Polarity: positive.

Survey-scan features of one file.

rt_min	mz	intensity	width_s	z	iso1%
1.53	203.058	1.4e1	7	-	-
1.54	544.134	4.0e1	3	-	-
1.54	115.039	1.5e1	8	-	-
1.55	229.158	4.9e1	9	-	-
1.55	182.085	1.2e1	5	-	-
1.56	451.992	1.9e1	4	-	-
1.56	130.053	4.9e1	14	-	-
1.56	127.041	1.6e1	10	-	-
1.58	170.086	1.8e1	3	-	-
1.59	230.996	1.6e1	2	-	-
1.60	365.119	1.2e1	4	-	-
1.61	115.045	1.4e1	5	-	-
1.66	158.964	2.2e1	9	-	-
1.67	170.085	2.6e1	7	-	-
1.69	130.970	1.5e1	10	-	-
1.69	152.063	1.2e1	4	-	-
1.71	524.206	2.6e1	9	-	-
1.72	136.078	2.0e1	3	-	-
1.72	158.968	2.6e1	3	-	-
1.75	129.021	1.2e1	4	-	-
1.76	141.962	6.0e1	17	-	-
1.76	157.016	1.2e1	3	-	-
1.78	104.108	1.4e1	14	-	-
1.78	166.066	3.7e1	4	-	-
1.78	121.065	1.8e1	3	-	-
1.79	121.068	1.9e1	8	-	-
1.79	102.092	1.6e1	15	-	-
1.80	696.079	5.6e1	3	1	49
1.81	148.062	2.6e1	8	-	-
1.81	257.567	1.7e1	4	-	-
1.81	278.578	1.7e1	3	-	-
1.81	172.059	1.5e1	4	-	-
1.81	115.042	1.1e1	7	-	-
1.82	158.965	2.3e1	4	-	-
1.82	673.189	1.3e1	3	-	-
1.83	102.095	1.2e1	5	-	-
1.84	213.128	1.3e1	3	-	-
1.85	283.139	1.8e1	5	-	-
1.86	524.196	4.6e1	4	-	-
1.87	241.160	5.4e1	3	-	-
